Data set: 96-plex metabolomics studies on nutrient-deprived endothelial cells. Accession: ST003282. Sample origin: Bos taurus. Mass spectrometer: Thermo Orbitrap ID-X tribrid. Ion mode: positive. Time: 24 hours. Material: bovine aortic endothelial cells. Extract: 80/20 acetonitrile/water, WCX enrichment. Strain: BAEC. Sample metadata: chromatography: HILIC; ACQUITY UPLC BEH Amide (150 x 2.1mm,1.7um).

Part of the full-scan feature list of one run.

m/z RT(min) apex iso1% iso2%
218.268 11.52 1.4e5 - -
217.288 11.52 1.2e5 - -
214.244 11.52 1.1e5 - -
256.247 11.52 6.6e5 - -
255.241 11.52 5.4e5 - -
257.253 11.52 4.4e5 - -
257.256 11.52 4.0e5 - -
252.222 11.52 3.7e5 - -
254.237 11.52 3.6e5 - -
253.228 11.52 3.4e5 - -
256.332 11.52 3.3e5 - -
254.244 11.52 3.1e5 - -
259.278 11.52 3.1e5 27 -
256.250 11.52 3.0e5 - -
252.271 11.52 2.9e5 16 32
256.244 11.52 2.9e5 - -
251.219 11.52 2.8e5 - -
255.250 11.52 2.8e5 - -
253.277 11.52 2.5e5 - -
259.266 11.52 2.4e5 - -
253.237 11.52 2.4e5 24 -
255.253 11.52 2.1e5 - -
256.256 11.52 2.1e5 12 -
255.244 11.52 1.9e5 - -
257.272 11.52 1.9e5 - -
253.240 11.52 1.7e5 - -
252.274 11.52 1.3e5 - -
260.275 11.52 1.2e5 - -
256.253 11.52 1.1e5 - -
240.207 11.54 1.1e6 - -
237.287 11.54 7.0e5 - -
239.262 11.54 6.8e5 - -
239.303 11.54 6.1e5 - -
240.288 11.54 5.6e5 14 26
238.297 11.54 5.5e5 - -
237.290 11.54 4.6e5 - -
236.243 11.54 4.4e5 - -
237.293 11.54 4.3e5 - -
238.299 11.54 4.1e5 - -
241.274 11.54 4.0e5 27 10
242.281 11.54 3.6e5 - -
236.246 11.54 3.6e5 - -
240.268 11.54 3.6e5 - -
236.287 11.54 3.5e5 - -
241.316 11.54 3.5e5 - -
239.306 11.54 3.3e5 - -
243.284 11.54 2.6e5 - -
239.230 11.54 2.5e5 - -
238.223 11.54 2.2e5 28 -
239.300 11.54 2.2e5 - -
238.294 11.54 2.1e5 - -
236.178 11.54 1.5e5 - -
238.184 11.54 1.5e5 - -
236.237 11.54 1.3e5 - -
241.313 11.54 1.3e5 - -
236.280 11.54 1.2e5 - -
218.240 11.54 4.0e5 23 -
210.246 11.54 3.9e5 - -
211.220 11.54 2.3e5 - -
219.249 11.54 2.3e5 - -
209.226 11.54 1.9e5 - -
217.249 11.54 1.8e5 - -
216.231 11.54 1.7e5 - -
209.240 11.54 1.7e5 - -
217.258 11.54 1.6e5 - -
212.226 11.54 1.5e5 - -
217.282 11.54 1.4e5 17 23
214.230 11.54 1.3e5 24 -
219.292 11.54 1.2e5 - -
213.227 11.54 1.2e5 - -
257.241 11.55 8.9e5 - -
254.235 11.55 7.4e5 19 6
257.336 11.55 4.5e5 22 11
259.341 11.55 4.4e5 15 -
253.231 11.55 3.5e5 - -
252.225 11.55 2.6e5 - -
255.284 11.55 1.7e5 - -
251.279 11.55 1.6e5 - -
254.281 11.55 1.6e5 - -
251.262 11.55 1.5e5 - -
259.243 11.55 1.3e5 - -
256.280 11.55 1.2e5 - -
251.291 11.55 1.2e5 - -
250.292 11.55 1.2e5 - -
251.270 11.55 1.2e5 - -
237.196 11.57 8.0e5 13 -
238.258 11.57 6.9e5 - -
239.284 11.57 5.4e5 - -
237.249 11.57 3.7e5 - -
238.281 11.57 3.6e5 - -
237.278 11.57 3.4e5 - -
238.255 11.57 3.0e5 - -
236.283 11.57 2.5e5 - -
238.225 11.57 2.0e5 - -
237.199 11.57 2.0e5 - -
237.252 11.57 1.8e5 - -
242.322 11.57 1.7e5 - -
238.243 11.57 1.5e5 - -
235.267 11.57 1.5e5 - -
242.232 11.57 1.4e5 - -
236.275 11.57 1.4e5 - -
238.236 11.57 1.2e5 - -
243.265 11.57 1.2e5 - -
236.251 11.57 1.2e5 - -
235.248 11.57 1.1e5 - -
217.148 11.57 2.6e5 19 -
214.226 11.57 2.3e5 - -
214.217 11.57 2.2e5 - -
210.254 11.57 2.0e5 - -
209.254 11.57 1.9e5 - -
213.217 11.57 1.8e5 - -
214.214 11.57 1.7e5 - -
216.225 11.57 1.4e5 - -
212.211 11.57 1.4e5 - -
214.246 11.57 1.3e5 - -
213.220 11.57 1.2e5 - -
218.243 11.57 1.2e5 - -
213.211 11.57 1.2e5 - -
213.208 11.57 1.2e5 - -
211.261 11.57 1.2e5 - -
215.218 11.57 1.2e5 - -
214.220 11.57 1.1e5 - -
250.244 11.58 8.9e5 8 -
250.258 11.58 7.5e5 - -
252.301 11.58 5.3e5 - -
251.298 11.58 5.0e5 - -
259.348 11.58 4.8e5 16 -
250.289 11.58 4.1e5 - -
251.292 11.58 3.9e5 - -
253.305 11.58 3.6e5 - -
250.261 11.58 3.5e5 - -
252.299 11.58 3.1e5 - -
254.308 11.58 3.1e5 - -
251.267 11.58 3.0e5 - -
251.276 11.58 2.6e5 - -
251.295 11.58 2.2e5 - -
254.284 11.58 1.8e5 - -
250.286 11.58 1.8e5 - -
253.304 11.58 1.8e5 - -
250.269 11.58 1.8e5 - -
253.308 11.58 1.6e5 - -
260.306 11.58 1.5e5 - -
250.267 11.58 1.4e5 - -
252.296 11.58 1.4e5 - -
253.263 11.58 1.3e5 - -
252.282 11.58 1.1e5 - -
241.216 11.59 7.7e5 - -
242.222 11.59 6.9e5 - -
235.263 11.59 5.5e5 - -
237.255 11.59 4.1e5 - -
242.219 11.59 4.0e5 - -
235.243 11.59 1.8e5 - -
218.235 11.59 9.3e5 6 -
210.263 11.59 3.4e5 22 10
216.232 11.59 1.7e5 - -
219.243 11.59 1.6e5 - -
215.204 11.59 1.6e5 - -
214.223 11.59 1.6e5 - -
212.186 11.59 1.1e5 - -
255.317 11.60 1.6e5 - -
218.234 11.62 5.0e5 - -
253.214 12.41 7.8e5 - -
253.258 12.41 5.3e5 - -
254.779 12.41 1.8e5 - -
259.270 12.41 1.7e5 - -
254.277 12.41 1.5e5 - -
260.781 12.41 1.2e5 - -
281.291 12.42 9.0e5 - -
277.709 12.42 3.4e5 - -
282.308 12.42 2.5e5 - -
279.320 12.42 2.1e5 - -
279.278 12.42 2.1e5 - -
282.323 12.42 1.4e5 - -
278.284 12.42 1.3e5 - -
281.326 12.42 1.3e5 - -
215.144 12.44 1.6e5 - -
259.308 12.44 4.3e5 - -
250.258 12.44 3.5e5 22 -
258.805 12.44 3.3e5 16 -
259.330 12.44 3.2e5 - -
260.336 12.44 3.0e5 - -
255.768 12.44 2.5e5 - -
256.778 12.44 2.1e5 - -
255.787 12.44 1.9e5 - -
257.785 12.44 1.5e5 - -
258.284 12.44 1.1e5 - -
276.700 12.45 9.2e5 23 -
280.287 12.45 9.0e5 10 -
277.706 12.45 8.9e5 19 -
278.275 12.45 8.6e5 - -
279.719 12.45 7.9e5 - -
276.703 12.45 7.0e5 30 -
275.697 12.45 4.2e5 - -
278.715 12.45 3.8e5 - -
284.318 12.45 2.6e5 - -
280.317 12.45 2.2e5 - -
278.281 12.45 2.0e5 - -
283.312 12.45 1.6e5 - -
276.292 12.45 1.4e5 - -
218.744 12.46 2.4e5 - -
254.221 12.46 6.5e5 14 -
256.274 12.46 2.2e5 25 -
257.284 12.46 1.3e5 - -
281.300 12.47 5.5e5 - -
286.291 12.47 1.4e5 - -
280.297 12.47 1.4e5 - -
280.320 12.47 1.4e5 - -
281.331 12.47 1.3e5 - -
219.242 12.49 5.3e5 - -
216.141 12.49 1.4e5 - -
256.248 12.49 2.0e5 - -
260.271 12.49 1.9e5 - -
253.268 12.49 1.8e5 - -
259.265 12.49 1.6e5 - -
279.254 12.50 1.9e5 - -
284.310 12.50 1.5e5 - -
285.283 12.50 1.4e5 - -
280.787 12.50 1.1e5 - -
219.272 12.51 1.3e5 - -
259.813 12.51 4.9e5 36 -
257.281 12.51 1.3e5 - -
283.315 12.52 2.1e5 - -
212.116 12.54 2.9e5 - -
211.119 12.54 1.3e5 - -
250.290 12.54 8.0e5 27 -
254.248 12.54 7.4e5 16 7
255.324 12.54 5.7e5 - -
259.814 12.54 5.6e5 - -
258.805 12.54 4.2e5 - -
252.296 12.54 3.4e5 - -
253.300 12.54 3.3e5 - -
260.316 12.54 3.1e5 - -
249.795 12.54 2.4e5 - -
250.284 12.54 2.3e5 - -
258.284 12.54 1.9e5 - -
254.321 12.54 1.9e5 - -
250.267 12.54 1.7e5 - -
251.798 12.54 1.7e5 - -
259.272 12.54 1.4e5 - -
249.284 12.54 1.2e5 - -
277.269 12.55 3.8e5 - -
276.277 12.55 3.5e5 - -
276.280 12.55 3.1e5 - -
277.281 12.55 2.5e5 - -
278.311 12.55 1.9e5 - -
276.703 12.55 1.9e5 - -
278.287 12.55 1.8e5 53 -
280.299 12.55 1.7e5 - -
282.310 12.55 1.5e5 - -
279.292 12.55 1.4e5 - -
281.314 12.55 1.4e5 - -
219.747 12.57 3.0e5 - -
218.235 12.57 2.8e5 - -
215.212 12.57 2.3e5 26 -
260.754 12.57 9.0e5 - -
254.763 12.57 7.4e5 24 -
254.762 12.57 7.3e5 25 -
256.774 12.57 6.2e5 - -
255.285 12.57 6.2e5 - -
254.282 12.57 4.2e5 - -
254.226 12.57 4.0e5 - -
259.308 12.57 3.9e5 - -
255.232 12.57 3.5e5 21 -
251.270 12.57 2.8e5 - -
254.279 12.57 2.2e5 - -
250.277 12.57 1.8e5 - -
250.238 12.57 1.5e5 - -
251.203 12.57 1.4e5 - -
254.261 12.57 1.4e5 - -
258.302 12.57 1.1e5 - -
284.776 12.58 6.2e5 - -
285.779 12.58 6.1e5 38 -
277.290 12.58 3.3e5 - -
276.274 12.58 3.1e5 53 -
275.780 12.58 2.7e5 - -
276.787 12.58 2.3e5 - -
286.786 12.58 1.5e5 - -
275.287 12.58 1.4e5 - -
284.796 12.58 1.4e5 - -
284.320 12.58 1.3e5 - -
285.324 12.58 1.3e5 - -
277.781 12.58 1.2e5 - -
260.253 12.59 4.9e5 - -
255.245 12.59 3.3e5 - -
260.256 12.59 2.8e5 - -
251.277 12.59 2.0e5 - -
250.779 12.59 1.3e5 - -
277.295 12.60 6.1e5 25 34
280.269 12.60 5.7e5 - -
285.277 12.60 2.6e5 - -
276.802 12.60 2.1e5 - -
281.309 12.60 1.5e5 - -
284.773 12.60 1.4e5 - -
277.786 12.60 1.3e5 - -
277.791 12.60 1.2e5 - -
217.206 12.62 6.5e5 - -
218.737 12.62 5.5e5 - -
214.695 12.62 4.2e5 - -
216.200 12.62 3.5e5 - -
216.198 12.62 2.0e5 - -
215.201 12.62 1.8e5 - -
214.690 12.62 1.6e5 - -
249.769 12.62 2.3e5 - -
276.293 12.63 9.8e5 - -
283.796 12.63 6.2e5 - -
279.263 12.63 5.2e5 - -
278.259 12.63 3.7e5 - -
275.289 12.63 2.9e5 - -
280.779 12.63 2.7e5 28 -
284.791 12.63 2.6e5 - -
285.292 12.63 2.5e5 - -
283.784 12.63 2.0e5 - -
276.257 12.63 1.6e5 - -
279.799 12.63 1.6e5 - -
283.281 12.63 1.6e5 - -
279.320 12.63 1.6e5 - -
281.294 12.63 1.5e5 - -
280.801 12.63 1.4e5 - -
278.256 12.63 1.3e5 - -
215.701 12.65 1.0e6 37 -
219.218 12.65 6.6e5 16 -
213.185 12.65 5.1e5 13 -
216.202 12.65 2.2e5 37 -
215.195 12.65 1.2e5 - -
253.316 12.65 2.0e5 - -
252.813 12.65 1.7e5 - -
252.751 12.65 1.2e5 - -
251.231 12.65 1.2e5 - -
279.266 12.65 1.1e6 - -
277.297 12.65 4.9e5 - -
284.280 12.65 2.7e5 - -
276.299 12.65 1.8e5 - -
284.271 12.65 1.5e5 - -
277.307 12.65 1.4e5 - -
281.318 12.65 1.4e5 - -
219.242 12.67 2.4e5 - -
217.733 12.67 2.3e5 - -
253.317 12.67 3.9e5 - -
250.290 12.67 2.8e5 - -
254.714 12.67 1.7e5 - -
250.222 12.67 1.7e5 21 -
250.225 12.67 1.3e5 28 -
253.707 12.67 1.2e5 - -
278.260 12.68 5.6e5 - -
278.353 12.68 3.9e5 - -
281.276 12.68 2.1e5 - -
282.793 12.68 1.8e5 - -
280.323 12.68 1.6e5 - -
276.330 12.68 1.2e5 - -
277.254 12.68 1.2e5 - -
217.221 12.70 1.6e5 - -
215.144 12.70 1.3e5 - -
252.296 12.70 2.5e5 35 -
252.235 12.70 2.1e5 - -
251.295 12.70 2.1e5 - -
252.238 12.70 1.8e5 - -
253.299 12.70 1.5e5 - -
258.346 12.70 1.2e5 - -
256.334 12.70 1.1e5 - -
280.276 12.71 1.0e6 - -
285.315 12.71 9.5e5 - -
283.290 12.71 9.4e5 - -
280.272 12.71 8.2e5 30 -
278.308 12.71 7.8e5 - -
278.762 12.71 7.4e5 - -
279.769 12.71 7.0e5 - -
281.785 12.71 6.2e5 - -
279.314 12.71 5.8e5 - -
281.289 12.71 5.6e5 52 -
277.302 12.71 5.4e5 - -
277.257 12.71 3.9e5 28 -
285.311 12.71 2.4e5 - -
280.308 12.71 2.2e5 - -
279.781 12.71 2.1e5 - -
278.726 12.71 1.6e5 - -
285.303 12.71 1.6e5 - -
285.293 12.71 1.3e5 - -
214.149 12.72 1.0e6 19 -
215.659 12.72 6.7e5 23 -
212.640 12.72 5.4e5 16 -
219.181 12.72 1.9e5 16 -
210.232 12.72 1.6e5 - -
218.224 12.72 1.5e5 - -
212.239 12.72 1.2e5 - -
249.792 12.72 5.9e5 - -
250.238 12.72 3.6e5 - -
250.261 12.72 2.5e5 - -
260.769 12.72 2.1e5 - -
250.798 12.72 1.8e5 - -
252.804 12.72 1.7e5 - -
251.232 12.72 1.6e5 - -
252.786 12.72 1.6e5 - -
259.768 12.72 1.2e5 - -
276.295 12.73 8.7e5 - -
278.305 12.73 7.4e5 15 -
284.291 12.73 3.5e5 - -
285.817 12.73 2.3e5 - -
276.777 12.73 2.1e5 - -
276.264 12.73 1.8e5 - -
280.316 12.73 1.7e5 - -
